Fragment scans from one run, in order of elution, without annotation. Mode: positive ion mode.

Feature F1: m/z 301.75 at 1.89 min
| m/z | rel. int. |
|---|---|
| 162.065 | 4 |
| 161.062 | 36 |
| 160.059 | 72 |
| 133.067 | 30 |
| 132.064 | 100 |
| 115.057 | 5 |
| 114.053 | 15 |
| 102.053 | 4 |
| 88.041 | 4 |
| 88.039 | 7 |
| 86.060 | 13 |
| 74.059 | 10 |
| 60.043 | 5 |
| 56.048 | 7 |

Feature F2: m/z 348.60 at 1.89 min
| m/z | rel. int. |
|---|---|
| 339.039 | 51 |
| 338.068 | 7 |
| 338.063 | 7 |
| 337.062 | 100 |
| 331.053 | 11 |
| 323.074 | 5 |
| 323.069 | 8 |
| 323.064 | 7 |
| 291.028 | 6 |
| 287.056 | 13 |
| 281.033 | 23 |
| 281.028 | 20 |
| 279.057 | 12 |
| 279.052 | 11 |
| 269.046 | 16 |
| 253.035 | 13 |
| 251.032 | 8 |
| 225.055 | 13 |
| 207.049 | 7 |
| 207.045 | 14 |
| 204.023 | 19 |
| 203.081 | 7 |
| 203.073 | 9 |
| 181.063 | 8 |
| 163.053 | 9 |
| 149.984 | 6 |
| 146.018 | 7 |
| 132.002 | 9 |

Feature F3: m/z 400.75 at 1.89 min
| m/z | rel. int. |
|---|---|
| 396.994 | 23 |
| 393.057 | 8 |
| 390.975 | 14 |
| 381.024 | 21 |
| 378.997 | 10 |
| 376.999 | 17 |
| 376.015 | 19 |
| 375.006 | 100 |
| 373.011 | 10 |
| 368.990 | 16 |
| 361.025 | 35 |
| 356.012 | 10 |
| 355.006 | 64 |
| 353.012 | 10 |
| 331.043 | 14 |
| 331.027 | 8 |
| 325.007 | 8 |
| 314.985 | 8 |
| 311.006 | 9 |
| 287.056 | 13 |
| 281.007 | 9 |
| 269.002 | 12 |
| 225.057 | 11 |
| 207.043 | 8 |

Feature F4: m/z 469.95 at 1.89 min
| m/z | rel. int. |
|---|---|
| 445.988 | 14 |
| 439.973 | 13 |
| 437.232 | 13 |
| 422.982 | 28 |
| 403.002 | 19 |
| 396.988 | 43 |
| 390.978 | 25 |
| 381.030 | 15 |
| 376.993 | 17 |
| 375.009 | 63 |
| 362.020 | 19 |
| 361.019 | 100 |
| 359.043 | 21 |
| 355.000 | 28 |
| 354.025 | 21 |
| 353.027 | 71 |
| 339.042 | 19 |
| 337.062 | 21 |
| 317.056 | 14 |
| 269.044 | 13 |
| 247.066 | 13 |
| 149.023 | 19 |
| 85.099 | 14 |
| 71.084 | 13 |

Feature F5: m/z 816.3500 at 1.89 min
| m/z | rel. int. |
|---|---|
| 735.029 | 7 |
| 727.028 | 6 |
| 715.026 | 13 |
| 713.042 | 12 |
| 705.050 | 7 |
| 700.053 | 18 |
| 699.054 | 100 |
| 697.081 | 7 |
| 697.066 | 7 |
| 692.057 | 6 |
| 691.056 | 22 |
| 689.083 | 5 |
| 683.068 | 6 |
| 677.090 | 7 |
| 677.068 | 10 |
| 675.089 | 7 |
| 670.076 | 8 |
| 669.081 | 32 |
| 661.087 | 5 |
| 655.098 | 8 |
| 647.093 | 21 |
| 361.019 | 12 |
| 337.062 | 7 |

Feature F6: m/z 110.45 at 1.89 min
| m/z | rel. int. |
|---|---|
| 97.072 | 4 |
| 86.096 | 6 |
| 86.095 | 6 |
| 86.057 | 4 |
| 85.078 | 4 |
| 85.075 | 8 |
| 85.071 | 6 |
| 84.959 | 31 |
| 83.058 | 6 |
| 74.061 | 5 |
| 74.059 | 6 |
| 71.060 | 9 |
| 71.057 | 6 |
| 70.063 | 4 |
| 68.980 | 4 |
| 68.049 | 5 |
| 68.047 | 5 |
| 65.037 | 5 |
| 59.073 | 21 |
| 59.071 | 22 |
| 59.066 | 5 |
| 58.064 | 100 |
| 57.042 | 4 |
| 56.963 | 9 |
| 56.048 | 29 |
| 56.046 | 24 |

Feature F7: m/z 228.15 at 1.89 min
| m/z | rel. int. |
|---|---|
| 189.087 | 5 |
| 189.080 | 5 |
| 160.059 | 41 |
| 143.083 | 4 |
| 133.066 | 7 |
| 132.065 | 100 |
| 116.070 | 15 |
| 116.067 | 13 |
| 114.052 | 18 |
| 102.053 | 49 |
| 88.037 | 9 |
| 88.033 | 6 |
| 86.058 | 18 |
| 74.058 | 13 |
| 70.063 | 5 |
| 60.043 | 8 |
| 56.048 | 59 |

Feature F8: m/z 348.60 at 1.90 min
| m/z | rel. int. |
|---|---|
| 339.042 | 43 |
| 338.065 | 8 |
| 338.060 | 8 |
| 337.065 | 92 |
| 337.059 | 100 |
| 331.056 | 9 |
| 331.048 | 12 |
| 323.069 | 10 |
| 323.061 | 9 |
| 291.030 | 7 |
| 291.025 | 8 |
| 287.056 | 14 |
| 281.033 | 29 |
| 279.057 | 15 |
| 269.046 | 18 |
| 253.042 | 13 |
| 253.037 | 16 |
| 247.037 | 7 |
| 225.053 | 15 |
| 207.041 | 16 |
| 204.023 | 21 |
| 203.075 | 12 |
| 181.065 | 8 |
| 163.053 | 8 |
| 149.982 | 8 |
| 146.017 | 7 |
| 132.001 | 13 |
| 127.999 | 7 |

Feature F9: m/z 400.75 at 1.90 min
| m/z | rel. int. |
|---|---|
| 396.988 | 16 |
| 393.063 | 14 |
| 390.975 | 13 |
| 381.022 | 25 |
| 377.007 | 13 |
| 376.004 | 15 |
| 375.047 | 13 |
| 375.009 | 96 |
| 373.019 | 13 |
| 373.005 | 11 |
| 368.990 | 17 |
| 361.022 | 34 |
| 356.006 | 16 |
| 355.006 | 100 |
| 353.025 | 10 |
| 353.009 | 9 |
| 331.048 | 28 |
| 331.022 | 11 |
| 328.995 | 9 |
| 311.014 | 12 |
| 287.061 | 10 |
| 281.014 | 10 |
| 269.044 | 11 |
| 269.002 | 12 |
| 207.045 | 10 |

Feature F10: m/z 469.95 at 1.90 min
| m/z | rel. int. |
|---|---|
| 466.955 | 13 |
| 445.994 | 14 |
| 422.991 | 20 |
| 422.979 | 26 |
| 396.999 | 13 |
| 396.991 | 31 |
| 396.983 | 20 |
| 390.989 | 14 |
| 390.978 | 14 |
| 390.972 | 18 |
| 390.964 | 17 |
| 381.027 | 16 |
| 375.009 | 59 |
| 374.998 | 30 |
| 362.023 | 13 |
| 361.022 | 100 |
| 359.048 | 22 |
| 359.040 | 24 |
| 359.027 | 16 |
| 355.016 | 14 |
| 355.011 | 17 |
| 355.006 | 34 |
| 354.998 | 23 |
| 353.033 | 46 |
| 353.027 | 61 |
| 353.012 | 17 |
| 339.039 | 19 |
| 149.023 | 20 |

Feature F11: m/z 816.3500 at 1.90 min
| m/z | rel. int. |
|---|---|
| 735.018 | 13 |
| 715.037 | 14 |
| 713.046 | 19 |
| 705.039 | 10 |
| 700.053 | 20 |
| 699.050 | 100 |
| 697.081 | 10 |
| 691.060 | 30 |
| 689.094 | 9 |
| 683.068 | 11 |
| 677.071 | 19 |
| 675.086 | 10 |
| 670.080 | 14 |
| 669.077 | 49 |
| 667.096 | 9 |
| 661.080 | 14 |
| 655.088 | 13 |
| 648.093 | 9 |
| 647.085 | 37 |
| 361.019 | 21 |
| 353.025 | 9 |
| 337.067 | 11 |
| 337.057 | 21 |
| 315.082 | 14 |

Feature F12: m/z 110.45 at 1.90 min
| m/z | rel. int. |
|---|---|
| 86.097 | 6 |
| 86.095 | 6 |
| 85.074 | 11 |
| 84.959 | 39 |
| 83.061 | 6 |
| 74.057 | 6 |
| 71.060 | 7 |
| 71.057 | 8 |
| 70.063 | 8 |
| 68.979 | 4 |
| 68.048 | 9 |
| 65.036 | 6 |
| 60.052 | 4 |
| 60.045 | 5 |
| 59.072 | 46 |
| 59.069 | 15 |
| 58.063 | 100 |
| 57.043 | 5 |
| 56.962 | 7 |
| 56.048 | 31 |
| 55.052 | 6 |

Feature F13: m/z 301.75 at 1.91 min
| m/z | rel. int. |
|---|---|
| 162.063 | 4 |
| 161.064 | 31 |
| 160.059 | 75 |
| 133.069 | 32 |
| 132.065 | 100 |
| 115.057 | 4 |
| 115.054 | 4 |
| 114.053 | 12 |
| 88.038 | 8 |
| 86.058 | 15 |
| 74.059 | 9 |
| 60.044 | 5 |
| 56.048 | 8 |

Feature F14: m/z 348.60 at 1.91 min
| m/z | rel. int. |
|---|---|
| 339.039 | 51 |
| 338.070 | 9 |
| 338.062 | 11 |
| 337.062 | 100 |
| 331.053 | 18 |
| 331.047 | 19 |
| 323.068 | 12 |
| 323.063 | 12 |
| 287.056 | 21 |
| 281.035 | 24 |
| 281.030 | 26 |
| 279.059 | 18 |
| 279.054 | 15 |
| 269.053 | 13 |
| 269.043 | 22 |
| 253.039 | 20 |
| 253.035 | 14 |
| 251.029 | 8 |
| 225.055 | 17 |
| 207.041 | 17 |
| 204.022 | 23 |
| 203.075 | 14 |
| 181.066 | 10 |
| 181.063 | 11 |
| 163.053 | 9 |
| 146.017 | 8 |
| 132.004 | 10 |
| 132.001 | 12 |

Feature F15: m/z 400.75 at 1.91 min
| m/z | rel. int. |
|---|---|
| 396.996 | 18 |
| 393.068 | 11 |
| 393.056 | 16 |
| 390.980 | 12 |
| 390.972 | 13 |
| 381.027 | 17 |
| 381.018 | 24 |
| 376.995 | 14 |
| 376.009 | 14 |
| 375.030 | 15 |
| 375.011 | 100 |
| 373.018 | 11 |
| 368.998 | 14 |
| 361.029 | 20 |
| 361.024 | 45 |
| 361.013 | 35 |
| 361.005 | 13 |
| 356.008 | 12 |
| 355.013 | 28 |
| 355.003 | 83 |
| 354.995 | 35 |
| 354.984 | 16 |
| 353.019 | 12 |
| 331.037 | 17 |
| 287.049 | 11 |
| 269.043 | 14 |
| 269.011 | 16 |
| 269.000 | 13 |

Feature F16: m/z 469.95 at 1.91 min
| m/z | rel. int. |
|---|---|
| 458.959 | 16 |
| 437.232 | 21 |
| 422.993 | 19 |
| 422.978 | 20 |
| 412.957 | 14 |
| 403.001 | 14 |
| 396.996 | 34 |
| 396.985 | 27 |
| 390.975 | 23 |
| 390.964 | 20 |
| 381.027 | 16 |
| 375.008 | 40 |
| 362.033 | 17 |
| 361.021 | 100 |
| 359.037 | 24 |
| 355.005 | 28 |
| 353.024 | 70 |
| 341.014 | 17 |
| 339.033 | 21 |
| 337.067 | 18 |
| 317.051 | 15 |
| 247.068 | 18 |
| 164.921 | 17 |
| 149.019 | 22 |

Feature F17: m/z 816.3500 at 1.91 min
| m/z | rel. int. |
|---|---|
| 735.017 | 8 |
| 727.027 | 5 |
| 715.033 | 12 |
| 713.045 | 16 |
| 701.059 | 6 |
| 700.074 | 13 |
| 700.056 | 17 |
| 699.090 | 7 |
| 699.053 | 100 |
| 697.084 | 8 |
| 691.066 | 18 |
| 683.067 | 7 |
| 677.078 | 10 |
| 675.099 | 6 |
| 670.086 | 7 |
| 669.087 | 29 |
| 661.083 | 6 |
| 655.087 | 9 |
| 648.092 | 7 |
| 647.095 | 19 |
| 361.021 | 14 |
| 337.064 | 6 |
| 337.054 | 5 |

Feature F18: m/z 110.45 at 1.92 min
| m/z | rel. int. |
|---|---|
| 85.075 | 8 |
| 84.959 | 22 |
| 74.060 | 5 |
| 74.057 | 6 |
| 71.060 | 4 |
| 70.063 | 4 |
| 68.048 | 5 |
| 65.043 | 4 |
| 65.038 | 4 |
| 59.072 | 29 |
| 58.064 | 100 |
| 56.963 | 5 |
| 56.048 | 23 |

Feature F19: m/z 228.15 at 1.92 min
| m/z | rel. int. |
|---|---|
| 189.087 | 5 |
| 189.083 | 6 |
| 160.059 | 49 |
| 155.067 | 4 |
| 133.067 | 5 |
| 132.063 | 100 |
| 116.068 | 14 |
| 114.053 | 21 |
| 114.047 | 6 |
| 102.053 | 55 |
| 88.038 | 11 |
| 88.036 | 7 |
| 86.058 | 20 |
| 74.059 | 19 |
| 70.063 | 4 |
| 60.046 | 8 |
| 60.044 | 8 |
| 58.064 | 6 |
| 56.048 | 70 |

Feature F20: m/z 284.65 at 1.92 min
| m/z | rel. int. |
|---|---|
| 160.060 | 83 |
| 132.065 | 100 |
| 114.053 | 20 |
| 102.054 | 4 |
| 88.038 | 8 |
| 86.059 | 12 |
| 74.059 | 9 |
| 60.044 | 4 |
| 56.048 | 5 |

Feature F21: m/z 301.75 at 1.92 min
| m/z | rel. int. |
|---|---|
| 161.064 | 34 |
| 160.060 | 70 |
| 133.067 | 30 |
| 132.065 | 100 |
| 115.055 | 5 |
| 114.053 | 15 |
| 102.053 | 5 |
| 88.038 | 7 |
| 86.058 | 12 |
| 74.059 | 7 |
| 60.044 | 4 |
| 56.047 | 7 |

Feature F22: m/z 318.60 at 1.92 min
| m/z | rel. int. |
|---|---|
| 317.066 | 19 |
| 316.082 | 31 |
| 316.057 | 5 |
| 316.052 | 4 |
| 315.087 | 100 |
| 315.079 | 95 |
| 271.050 | 9 |
| 257.075 | 35 |
| 239.064 | 6 |
| 213.045 | 14 |
| 182.042 | 57 |

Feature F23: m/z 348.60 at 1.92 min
| m/z | rel. int. |
|---|---|
| 339.039 | 56 |
| 338.062 | 10 |
| 337.062 | 100 |
| 331.055 | 19 |
| 331.045 | 16 |
| 323.066 | 16 |
| 317.051 | 11 |
| 287.058 | 17 |
| 287.054 | 17 |
| 281.032 | 28 |
| 281.028 | 24 |
| 279.057 | 21 |
| 269.046 | 25 |
| 269.041 | 22 |
| 253.037 | 22 |
| 251.033 | 12 |
| 225.057 | 19 |
| 225.053 | 18 |
| 207.045 | 18 |
| 207.041 | 21 |
| 204.026 | 18 |
| 204.022 | 22 |
| 203.077 | 13 |
| 181.065 | 12 |
| 163.049 | 10 |
| 149.982 | 9 |
| 146.017 | 11 |
| 132.002 | 16 |

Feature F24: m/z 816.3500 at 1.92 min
| m/z | rel. int. |
|---|---|
| 735.017 | 10 |
| 715.025 | 14 |
| 713.033 | 21 |
| 707.022 | 8 |
| 700.052 | 21 |
| 699.057 | 100 |
| 697.072 | 10 |
| 691.063 | 28 |
| 685.031 | 8 |
| 683.070 | 9 |
| 677.078 | 14 |
| 677.063 | 15 |
| 675.103 | 12 |
| 670.082 | 9 |
| 669.080 | 45 |
| 661.079 | 9 |
| 655.087 | 12 |
| 648.099 | 8 |
| 647.099 | 27 |
| 361.019 | 19 |
| 353.030 | 8 |
| 339.041 | 10 |
| 337.056 | 12 |

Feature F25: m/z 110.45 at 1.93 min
| m/z | rel. int. |
|---|---|
| 86.062 | 4 |
| 85.074 | 11 |
| 84.960 | 23 |
| 84.957 | 15 |
| 77.037 | 4 |
| 74.060 | 6 |
| 74.057 | 7 |
| 71.060 | 7 |
| 71.057 | 8 |
| 70.065 | 5 |
| 70.062 | 4 |
| 68.049 | 6 |
| 68.045 | 6 |
| 59.072 | 33 |
| 58.064 | 100 |
| 56.963 | 5 |
| 56.053 | 5 |
| 56.048 | 35 |
| 55.052 | 4 |

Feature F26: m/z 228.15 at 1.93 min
| m/z | rel. int. |
|---|---|
| 189.087 | 6 |
| 189.083 | 8 |
| 160.059 | 50 |
| 155.069 | 6 |
| 133.067 | 6 |
| 133.064 | 4 |
| 132.064 | 100 |
| 116.070 | 17 |
| 114.053 | 26 |
| 107.046 | 4 |
| 102.053 | 62 |
| 88.041 | 6 |
| 88.037 | 11 |
| 88.035 | 6 |
| 86.061 | 18 |
| 86.057 | 19 |
| 74.059 | 18 |
| 74.056 | 14 |
| 60.044 | 8 |
| 58.064 | 4 |
| 56.048 | 80 |

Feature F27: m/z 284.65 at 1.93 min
| m/z | rel. int. |
|---|---|
| 160.061 | 81 |
| 132.065 | 100 |
| 114.053 | 21 |
| 102.054 | 5 |
| 88.038 | 9 |
| 86.059 | 13 |
| 74.059 | 9 |
| 60.044 | 4 |
| 56.048 | 4 |

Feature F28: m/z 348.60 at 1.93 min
| m/z | rel. int. |
|---|---|
| 339.039 | 53 |
| 338.068 | 10 |
| 337.062 | 100 |
| 331.058 | 12 |
| 331.050 | 16 |
| 331.045 | 11 |
| 323.068 | 13 |
| 323.063 | 12 |
| 323.058 | 10 |
| 317.056 | 13 |
| 291.025 | 10 |
| 287.054 | 16 |
| 281.035 | 23 |
| 281.030 | 23 |
| 279.057 | 15 |
| 279.052 | 11 |
| 269.048 | 20 |
| 269.043 | 20 |
| 269.039 | 15 |
| 253.035 | 14 |
| 251.034 | 9 |
| 225.053 | 17 |
| 207.043 | 16 |
| 204.022 | 18 |
| 203.075 | 12 |
| 181.061 | 10 |
| 163.055 | 10 |
| 132.001 | 16 |

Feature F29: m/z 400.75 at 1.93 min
| m/z | rel. int. |
|---|---|
| 396.988 | 18 |
| 393.057 | 22 |
| 390.975 | 16 |
| 381.024 | 27 |
| 376.996 | 24 |
| 376.001 | 17 |
| 375.011 | 90 |
| 373.010 | 14 |
| 368.990 | 21 |
| 361.022 | 40 |
| 357.029 | 17 |
| 356.014 | 26 |
| 355.005 | 100 |
| 353.016 | 15 |
| 331.045 | 20 |
| 331.017 | 14 |
| 323.071 | 18 |
| 311.014 | 15 |
| 269.041 | 13 |
| 268.997 | 22 |

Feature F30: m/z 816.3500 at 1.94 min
| m/z | rel. int. |
|---|---|
| 735.013 | 11 |
| 719.048 | 7 |
| 715.037 | 12 |
| 713.045 | 15 |
| 711.063 | 9 |
| 707.015 | 7 |
| 700.060 | 21 |
| 699.053 | 100 |
| 697.065 | 11 |
| 691.067 | 27 |
| 689.075 | 8 |
| 683.060 | 12 |
| 677.071 | 19 |
| 675.085 | 11 |
| 670.075 | 8 |
| 669.076 | 39 |
| 661.083 | 7 |
| 655.091 | 14 |
| 648.092 | 7 |
| 647.095 | 28 |
| 361.022 | 14 |
| 337.059 | 9 |
| 315.077 | 8 |

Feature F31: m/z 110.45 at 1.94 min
| m/z | rel. int. |
|---|---|
| 85.074 | 10 |
| 84.964 | 4 |
| 84.959 | 20 |
| 74.060 | 5 |
| 74.057 | 8 |
| 72.079 | 4 |
| 71.060 | 8 |
| 71.056 | 6 |
| 70.062 | 6 |
| 68.050 | 5 |
| 68.048 | 7 |
| 65.038 | 6 |
| 59.076 | 5 |
| 59.071 | 29 |
| 58.064 | 100 |
| 56.052 | 9 |
| 56.048 | 23 |

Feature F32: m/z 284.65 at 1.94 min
| m/z | rel. int. |
|---|---|
| 160.061 | 80 |
| 132.065 | 100 |
| 114.053 | 21 |
| 102.054 | 5 |
| 88.038 | 9 |
| 86.059 | 15 |
| 74.059 | 10 |
| 60.044 | 5 |
| 56.048 | 5 |

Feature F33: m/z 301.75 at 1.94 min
| m/z | rel. int. |
|---|---|
| 161.064 | 32 |
| 160.059 | 68 |
| 133.067 | 31 |
| 132.064 | 100 |
| 115.059 | 4 |
| 114.053 | 13 |
| 88.038 | 6 |
| 86.058 | 12 |
| 74.059 | 9 |
| 60.043 | 5 |
| 56.048 | 6 |

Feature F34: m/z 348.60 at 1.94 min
| m/z | rel. int. |
|---|---|
| 340.040 | 7 |
| 339.036 | 49 |
| 338.068 | 9 |
| 337.062 | 100 |
| 331.048 | 22 |
| 323.063 | 16 |
| 317.054 | 18 |
| 287.054 | 18 |
| 281.032 | 32 |
| 279.054 | 17 |
| 269.046 | 24 |
| 253.039 | 17 |
| 251.034 | 12 |
| 247.050 | 7 |
| 225.055 | 20 |
| 207.043 | 22 |
| 204.022 | 19 |
| 203.071 | 11 |
| 181.066 | 12 |
| 163.055 | 12 |
| 149.984 | 8 |
| 146.013 | 7 |
| 132.002 | 13 |
| 128.001 | 8 |

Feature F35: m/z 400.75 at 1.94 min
| m/z | rel. int. |
|---|---|
| 396.985 | 36 |
| 393.068 | 22 |
| 393.062 | 35 |
| 393.057 | 26 |
| 393.051 | 28 |
| 381.027 | 22 |
| 375.047 | 20 |
| 375.038 | 29 |
| 375.011 | 99 |
| 375.003 | 94 |
| 368.987 | 28 |
| 361.032 | 21 |
| 361.027 | 39 |
| 361.022 | 40 |
| 361.008 | 24 |
| 355.016 | 40 |
| 355.008 | 87 |
| 355.000 | 100 |
| 354.987 | 23 |
| 331.048 | 28 |
| 331.040 | 21 |
| 327.075 | 24 |
| 323.063 | 20 |
| 281.011 | 19 |
| 269.043 | 23 |
| 269.004 | 23 |
| 268.997 | 21 |
| 187.963 | 20 |

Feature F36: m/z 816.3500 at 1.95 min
| m/z | rel. int. |
|---|---|
| 735.021 | 13 |
| 727.039 | 10 |
| 715.029 | 19 |
| 713.045 | 20 |
| 700.052 | 23 |
| 699.053 | 100 |
| 699.016 | 9 |
| 697.062 | 11 |
| 691.067 | 34 |
| 689.083 | 10 |
| 683.060 | 12 |
| 677.063 | 18 |
| 675.085 | 11 |
| 670.086 | 11 |
| 669.076 | 45 |
| 655.101 | 12 |
| 655.076 | 12 |
| 647.092 | 38 |
| 361.022 | 15 |
| 337.059 | 13 |
| 315.079 | 10 |

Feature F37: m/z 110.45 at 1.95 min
| m/z | rel. int. |
|---|---|
| 85.074 | 7 |
| 84.959 | 13 |
| 71.059 | 5 |
| 68.049 | 5 |
| 59.072 | 27 |
| 58.064 | 100 |
| 56.048 | 20 |

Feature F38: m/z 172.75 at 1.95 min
| m/z | rel. int. |
|---|---|
| 160.059 | 7 |
| 142.073 | 8 |
| 135.042 | 8 |
| 132.064 | 25 |
| 130.047 | 4 |
| 129.067 | 5 |
| 129.064 | 8 |
| 114.053 | 16 |
| 107.049 | 5 |
| 107.046 | 5 |
| 107.043 | 4 |
| 102.054 | 31 |
| 97.074 | 11 |
| 88.039 | 7 |
| 86.058 | 23 |
| 84.959 | 6 |
| 84.956 | 6 |
| 83.058 | 6 |
| 74.059 | 13 |
| 70.063 | 12 |
| 60.044 | 8 |
| 58.065 | 6 |
| 58.063 | 7 |
| 56.048 | 100 |

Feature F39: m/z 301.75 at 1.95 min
| m/z | rel. int. |
|---|---|
| 161.062 | 31 |
| 160.059 | 67 |
| 133.067 | 27 |
| 132.064 | 100 |
| 114.055 | 12 |
| 88.037 | 6 |
| 86.060 | 11 |
| 74.059 | 10 |
| 56.048 | 6 |

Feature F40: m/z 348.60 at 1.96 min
| m/z | rel. int. |
|---|---|
| 339.044 | 45 |
| 339.036 | 52 |
| 337.062 | 100 |
| 331.056 | 19 |
| 331.048 | 25 |
| 323.064 | 17 |
| 317.059 | 11 |
| 317.049 | 12 |
| 287.059 | 14 |
| 287.054 | 20 |
| 281.037 | 22 |
| 281.030 | 30 |
| 279.059 | 15 |
| 279.052 | 13 |
| 269.046 | 33 |
| 253.035 | 20 |
| 251.034 | 11 |
| 225.053 | 23 |
| 207.043 | 20 |
| 204.023 | 20 |
| 203.077 | 9 |
| 203.073 | 10 |
| 181.065 | 11 |
| 181.061 | 9 |
| 163.055 | 10 |
| 163.051 | 12 |
| 132.004 | 10 |
| 132.001 | 13 |

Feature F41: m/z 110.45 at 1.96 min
| m/z | rel. int. |
|---|---|
| 85.073 | 10 |
| 84.959 | 13 |
| 74.061 | 5 |
| 74.059 | 5 |
| 71.059 | 5 |
| 68.047 | 4 |
| 59.072 | 30 |
| 59.068 | 7 |
| 58.064 | 100 |
| 56.048 | 29 |

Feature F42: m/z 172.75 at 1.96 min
| m/z | rel. int. |
|---|---|
| 160.055 | 4 |
| 135.044 | 5 |
| 132.064 | 23 |
| 129.064 | 5 |
| 114.053 | 13 |
| 102.053 | 29 |
| 97.078 | 4 |
| 97.074 | 9 |
| 88.039 | 7 |
| 88.036 | 5 |
| 86.060 | 25 |
| 83.058 | 4 |
| 74.059 | 14 |
| 70.065 | 10 |
| 60.044 | 9 |
| 58.063 | 6 |
| 56.048 | 100 |

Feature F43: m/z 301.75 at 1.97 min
| m/z | rel. int. |
|---|---|
| 162.063 | 4 |
| 161.062 | 33 |
| 160.059 | 78 |
| 133.067 | 33 |
| 132.064 | 100 |
| 115.059 | 4 |
| 115.056 | 5 |
| 114.053 | 15 |
| 102.054 | 4 |
| 88.039 | 6 |
| 86.060 | 13 |
| 74.058 | 8 |
| 60.045 | 4 |
| 60.043 | 4 |
| 56.048 | 9 |

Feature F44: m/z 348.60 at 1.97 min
| m/z | rel. int. |
|---|---|
| 339.039 | 67 |
| 337.077 | 17 |
| 337.065 | 98 |
| 337.057 | 100 |
| 331.053 | 22 |
| 331.045 | 22 |
| 323.066 | 30 |
| 287.063 | 13 |
| 287.056 | 26 |
| 287.052 | 26 |
| 281.037 | 28 |
| 281.033 | 36 |
| 279.062 | 14 |
| 279.057 | 20 |
| 279.052 | 18 |
| 269.051 | 18 |
| 269.044 | 32 |
| 253.040 | 22 |
| 253.035 | 25 |
| 251.032 | 15 |
| 225.055 | 24 |
| 225.051 | 22 |
| 207.043 | 26 |
| 204.025 | 23 |
| 204.021 | 19 |
| 203.077 | 16 |
| 181.063 | 15 |
| 132.001 | 15 |

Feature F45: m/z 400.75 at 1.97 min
| m/z | rel. int. |
|---|---|
| 396.994 | 20 |
| 393.060 | 32 |
| 393.054 | 38 |
| 390.972 | 17 |
| 381.024 | 19 |
| 381.019 | 21 |
| 376.999 | 28 |
| 375.052 | 19 |
| 375.039 | 19 |
| 375.022 | 33 |
| 375.012 | 73 |
| 374.995 | 43 |
| 374.990 | 22 |
| 368.993 | 18 |
| 361.025 | 25 |
| 361.019 | 32 |
| 361.014 | 24 |
| 357.037 | 18 |
| 356.014 | 18 |
| 356.001 | 18 |
| 355.016 | 32 |
| 355.008 | 89 |
| 355.000 | 100 |
| 331.056 | 25 |
| 331.045 | 22 |
| 331.040 | 18 |
| 269.005 | 19 |
| 269.000 | 18 |

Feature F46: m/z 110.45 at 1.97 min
| m/z | rel. int. |
|---|---|
| 85.078 | 5 |
| 85.075 | 10 |
| 85.071 | 4 |
| 84.957 | 10 |
| 74.059 | 4 |
| 65.038 | 5 |
| 59.072 | 23 |
| 58.064 | 100 |
| 56.051 | 9 |
| 56.048 | 22 |

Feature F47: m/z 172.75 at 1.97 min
| m/z | rel. int. |
|---|---|
| 160.059 | 6 |
| 142.071 | 6 |
| 132.064 | 23 |
| 129.064 | 7 |
| 129.059 | 5 |
| 114.053 | 12 |
| 102.053 | 39 |
| 97.078 | 6 |
| 97.074 | 12 |
| 88.039 | 8 |
| 88.036 | 6 |
| 86.058 | 23 |
| 84.957 | 5 |
| 83.058 | 6 |
| 74.059 | 16 |
| 70.063 | 13 |
| 60.043 | 10 |
| 58.065 | 6 |
| 58.063 | 6 |
| 56.048 | 100 |

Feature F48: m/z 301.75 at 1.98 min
| m/z | rel. int. |
|---|---|
| 162.065 | 5 |
| 161.062 | 37 |
| 160.059 | 73 |
| 133.067 | 36 |
| 132.064 | 100 |
| 115.057 | 4 |
| 114.052 | 15 |
| 102.054 | 5 |
| 102.051 | 6 |
| 88.039 | 7 |
| 88.036 | 6 |
| 87.061 | 5 |
| 86.058 | 14 |
| 74.059 | 9 |
| 60.043 | 5 |
| 56.047 | 8 |

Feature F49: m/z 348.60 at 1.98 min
| m/z | rel. int. |
|---|---|
| 339.039 | 59 |
| 339.034 | 57 |
| 337.062 | 100 |
| 331.055 | 28 |
| 331.050 | 20 |
| 331.045 | 24 |
| 323.071 | 16 |
| 323.066 | 26 |
| 287.059 | 18 |
| 287.049 | 16 |
| 281.033 | 30 |
| 281.028 | 27 |
| 279.059 | 17 |
| 279.055 | 23 |
| 269.048 | 23 |
| 269.044 | 21 |
| 253.042 | 16 |
| 253.037 | 21 |
| 253.033 | 19 |
| 225.059 | 18 |
| 225.053 | 28 |
| 207.047 | 30 |
| 207.043 | 29 |
| 207.039 | 22 |
| 204.024 | 29 |
| 204.018 | 17 |
| 203.073 | 16 |
| 181.061 | 17 |

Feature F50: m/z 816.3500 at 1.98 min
| m/z | rel. int. |
|---|---|
| 735.036 | 11 |
| 727.028 | 10 |
| 715.022 | 14 |
| 713.038 | 19 |
| 700.056 | 25 |
| 699.050 | 100 |
| 697.092 | 12 |
| 691.063 | 29 |
| 689.083 | 12 |
| 683.068 | 11 |
| 677.067 | 20 |
| 675.089 | 13 |
| 670.083 | 11 |
| 669.073 | 40 |
| 655.084 | 18 |
| 647.096 | 37 |
| 361.016 | 22 |
| 337.062 | 17 |
| 315.082 | 10 |

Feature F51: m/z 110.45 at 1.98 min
| m/z | rel. int. |
|---|---|
| 85.075 | 10 |
| 85.073 | 8 |
| 84.957 | 10 |
| 71.061 | 5 |
| 71.057 | 4 |
| 68.049 | 5 |
| 68.046 | 4 |
| 65.038 | 4 |
| 65.036 | 6 |
| 59.072 | 31 |
| 58.064 | 100 |
| 56.053 | 5 |
| 56.048 | 25 |

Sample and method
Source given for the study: Water
Study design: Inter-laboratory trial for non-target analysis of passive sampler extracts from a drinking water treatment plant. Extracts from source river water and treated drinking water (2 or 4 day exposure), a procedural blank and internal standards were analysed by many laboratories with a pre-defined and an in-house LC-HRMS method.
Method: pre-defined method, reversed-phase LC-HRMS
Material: drinking water passive sampler extract
MassIVE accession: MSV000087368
